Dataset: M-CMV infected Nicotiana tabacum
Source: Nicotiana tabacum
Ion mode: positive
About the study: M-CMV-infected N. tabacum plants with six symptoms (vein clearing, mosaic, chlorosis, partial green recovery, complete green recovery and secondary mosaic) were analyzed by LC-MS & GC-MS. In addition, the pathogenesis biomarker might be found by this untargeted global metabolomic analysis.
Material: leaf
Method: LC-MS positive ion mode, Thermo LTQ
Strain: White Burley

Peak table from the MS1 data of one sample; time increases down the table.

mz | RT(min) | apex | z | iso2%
351.0 | 0.59 | 4.6e4 | - | -
284.8 | 0.59 | 3.9e4 | - | -
238.9 | 0.59 | 3.5e4 | - | -
253.0 | 0.59 | 3.4e4 | - | -
435.0 | 0.59 | 3.1e4 | - | -
300.8 | 0.59 | 3.1e4 | - | -
535.0 | 0.59 | 2.8e4 | - | -
437.0 | 0.59 | 2.8e4 | - | -
453.0 | 0.59 | 2.3e4 | - | -
325.2 | 0.59 | 2.0e4 | - | -
620.8 | 0.59 | 1.8e4 | - | -
748.7 | 0.59 | 1.7e4 | - | -
518.8 | 0.60 | 6.0e4 | - | -
337.0 | 0.60 | 5.8e4 | - | -
322.9 | 0.60 | 5.5e4 | 1 | -
406.9 | 0.60 | 5.0e4 | - | -
420.9 | 0.60 | 4.5e4 | - | -
490.8 | 0.60 | 4.0e4 | - | -
298.8 | 0.60 | 3.9e4 | - | -
520.8 | 0.60 | 3.9e4 | - | -
702.7 | 0.60 | 3.3e4 | - | -
602.7 | 0.60 | 3.1e4 | - | -
173.0 | 0.60 | 3.0e4 | - | -
604.8 | 0.60 | 3.0e4 | - | -
686.6 | 0.60 | 2.9e4 | - | -
618.7 | 0.60 | 2.5e4 | - | -
690.8 | 0.60 | 2.0e4 | - | -
788.7 | 0.60 | 1.9e4 | - | -
506.8 | 0.60 | 1.8e4 | - | -
704.8 | 0.60 | 1.8e4 | 1 | -
741.0 | 0.60 | 1.8e4 | - | -
854.5 | 0.60 | 1.8e4 | - | -
648.4 | 0.60 | 1.7e4 | - | -
572.6 | 0.61 | 7.1e4 | - | -
740.4 | 0.61 | 4.3e4 | 1 | -
574.7 | 0.61 | 4.1e4 | - | -
504.7 | 0.61 | 3.9e4 | - | -
658.7 | 0.61 | 3.8e4 | - | -
588.8 | 0.61 | 3.4e4 | - | -
824.6 | 0.61 | 3.4e4 | - | -
672.6 | 0.61 | 3.0e4 | - | -
786.5 | 0.61 | 2.4e4 | - | -
826.5 | 0.61 | 2.1e4 | - | -
674.7 | 0.61 | 2.0e4 | - | -
558.7 | 0.61 | 1.9e4 | - | -
657.8 | 0.61 | 1.9e4 | - | -
978.6 | 0.61 | 1.9e4 | - | -
838.0 | 0.61 | 1.8e4 | 1 | -
460.1 | 0.62 | 7.9e4 | - | -
528.9 | 0.62 | 4.3e4 | - | -
610.7 | 0.62 | 3.8e4 | 1 | -
962.9 | 0.62 | 3.7e4 | - | -
966.4 | 0.62 | 3.0e4 | - | -
426.8 | 0.62 | 2.9e4 | - | -
778.4 | 0.62 | 2.7e4 | - | -
586.9 | 0.62 | 2.7e4 | 1 | -
201.2 | 0.62 | 2.5e4 | - | -
99.0 | 0.62 | 2.4e4 | - | -
862.5 | 0.62 | 2.1e4 | - | -
997.8 | 0.62 | 1.9e4 | - | -
444.9 | 0.62 | 1.7e4 | - | -
880.4 | 0.63 | 8.6e4 | 1 | -
878.5 | 0.63 | 6.9e4 | 1 | -
526.8 | 0.63 | 6.1e4 | - | -
510.8 | 0.63 | 4.9e4 | 1 | -
191.0 | 0.63 | 4.6e4 | - | -
275.0 | 0.63 | 4.6e4 | - | -
358.9 | 0.63 | 4.4e4 | - | -
838.3 | 0.63 | 4.4e4 | - | -
585.9 | 0.63 | 4.1e4 | - | -
754.4 | 0.63 | 3.7e4 | 1 | -
342.9 | 0.63 | 3.6e4 | - | -
882.5 | 0.63 | 3.5e4 | - | -
668.4 | 0.63 | 3.2e4 | - | -
922.5 | 0.63 | 3.0e4 | 1 | -
752.5 | 0.63 | 2.6e4 | - | -
703.7 | 0.63 | 2.3e4 | - | -
678.6 | 0.63 | 2.1e4 | - | -
914.6 | 0.63 | 1.8e4 | - | -
780.6 | 0.63 | 1.7e4 | 1 | -
779.7 | 0.63 | 1.6e4 | - | -
189.1 | 0.63 | 6.3e4 | - | -
716.7 | 0.63 | 5.5e4 | 1 | -
626.1 | 0.63 | 5.0e4 | - | -
798.5 | 0.63 | 5.0e4 | 1 | -
964.4 | 0.63 | 4.1e4 | 1 | -
212.8 | 0.63 | 3.6e4 | - | -
634.6 | 0.63 | 3.3e4 | - | -
753.3 | 0.63 | 3.0e4 | - | -
802.6 | 0.63 | 2.9e4 | - | -
211.1 | 0.63 | 2.8e4 | - | -
840.5 | 0.63 | 2.8e4 | - | -
694.8 | 0.63 | 2.0e4 | 1 | -
613.0 | 0.63 | 1.9e4 | - | -
844.7 | 0.63 | 1.8e4 | - | -
467.0 | 0.63 | 1.6e4 | - | -
378.9 | 0.64 | 7.1e4 | - | -
548.9 | 0.64 | 6.7e4 | 1 | -
219.1 | 0.64 | 4.1e4 | - | -
603.9 | 0.64 | 3.6e4 | - | -
